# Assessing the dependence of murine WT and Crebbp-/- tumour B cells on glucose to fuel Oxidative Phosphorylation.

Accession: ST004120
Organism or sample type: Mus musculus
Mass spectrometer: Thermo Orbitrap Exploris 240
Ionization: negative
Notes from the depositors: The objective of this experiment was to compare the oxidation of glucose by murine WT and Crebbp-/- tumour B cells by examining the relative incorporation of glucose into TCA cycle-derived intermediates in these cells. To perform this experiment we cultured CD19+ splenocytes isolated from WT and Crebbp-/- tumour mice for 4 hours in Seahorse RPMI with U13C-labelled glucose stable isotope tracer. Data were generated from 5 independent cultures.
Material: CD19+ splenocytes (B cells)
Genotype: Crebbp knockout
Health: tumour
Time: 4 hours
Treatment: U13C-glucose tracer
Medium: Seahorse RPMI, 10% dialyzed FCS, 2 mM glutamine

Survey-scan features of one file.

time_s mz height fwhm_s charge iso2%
913 666.280 4.8e5 7 2 -
913 732.091 4.7e5 18 - -
913 356.904 4.7e5 12 - -
913 758.754 4.2e5 12 - -
913 560.316 4.1e5 10 2 -
913 633.295 4.0e5 13 2 -
913 855.726 3.7e5 11 - -
913 124.972 3.2e5 9 - -
913 833.743 3.0e5 6 - -
913 91.637 3.0e5 11 - -
913 739.259 2.9e5 8 2 -
913 746.756 2.7e5 10 - -
913 792.241 2.7e5 5 2 -
913 716.788 2.4e5 12 - -
913 100.218 2.3e5 8 - -
913 895.368 2.1e5 16 - -
913 226.929 2.0e5 10 - -
913 83.725 2.0e5 7 - -
913 482.871 2.0e5 10 - -
913 71.011 2.0e5 15 - -
913 710.118 1.9e5 15 - -
913 789.780 1.7e5 7 - -
913 702.791 1.7e5 10 - -
913 73.726 1.6e5 10 - -
913 303.909 1.6e5 7 - -
913 822.752 1.6e5 17 - -
913 838.725 1.6e5 9 - -
913 200.957 1.5e5 19 - -
913 150.962 1.3e5 8 - -
913 399.884 1.3e5 9 - -
913 396.861 1.3e5 7 - -
913 246.981 1.2e5 10 - -
913 750.263 1.1e5 13 - -
913 70.311 1.1e5 11 - -
913 271.938 1.1e5 6 - -
913 836.750 1.0e5 17 - -
913 205.966 1.0e5 7 - -
913 97.028 9.4e4 17 - -
913 92.022 8.1e4 10 - -
913 522.863 7.7e4 15 - -
914 204.971 7.7e5 13 - -
914 601.806 7.6e5 13 - -
914 590.815 7.3e5 11 - -
914 760.752 5.9e5 8 - -
914 389.877 4.8e5 9 - -
914 568.832 3.4e5 10 - -
914 663.806 3.2e5 9 - -
914 495.841 3.1e5 5 - -
914 115.001 2.7e5 17 - -
914 780.762 2.7e5 14 - -
914 256.927 2.7e5 10 - -
914 758.778 2.6e5 4 - -
914 537.832 2.5e5 9 - -
914 752.767 2.5e5 11 - -
914 82.975 2.5e5 8 - -
914 579.824 2.5e5 9 - -
914 431.868 2.4e5 11 - -
914 181.009 2.3e5 12 - -
914 754.417 2.2e5 17 3 -
914 774.749 2.1e5 15 - -
914 711.434 2.0e5 11 - -
914 800.771 2.0e5 5 - -
914 689.451 2.0e5 11 - -
914 82.974 1.8e5 7 - -
914 644.299 1.8e5 5 - -
914 811.762 1.8e5 6 - -
914 180.926 1.7e5 9 - -
914 760.095 1.7e5 16 - -
914 293.920 1.7e5 11 - -
914 462.868 1.7e5 11 - -
914 374.890 1.7e5 8 - -
914 694.807 1.6e5 11 2 -
914 246.898 1.5e5 11 - -
914 825.393 1.5e5 16 - -
914 73.976 1.5e5 11 - -
914 352.862 1.5e5 10 - -
914 515.850 1.4e5 8 - -
914 326.930 1.4e5 6 - -
914 163.994 1.2e5 12 - -
914 146.980 1.2e5 17 - -
914 269.958 1.1e5 10 - -
914 527.330 1.1e5 8 - -
914 747.423 1.1e5 10 - -
914 788.423 1.0e5 6 - -
914 110.216 7.9e4 8 - -
914 91.971 7.8e4 7 - -
915 683.439 7.3e5 21 - -
915 310.935 5.3e5 12 - -
915 416.899 3.6e5 10 - -
915 686.276 3.2e5 6 2 -
915 334.909 3.1e5 12 - -
915 782.077 2.6e5 16 - -
915 164.978 2.3e5 9 - -
915 705.797 2.0e5 6 - -
915 727.779 1.8e5 14 - -
915 816.083 1.8e5 8 - -
915 400.846 1.8e5 12 - -
915 420.864 1.8e5 9 - -
915 708.271 1.7e5 10 - -
915 610.824 1.7e5 8 - -
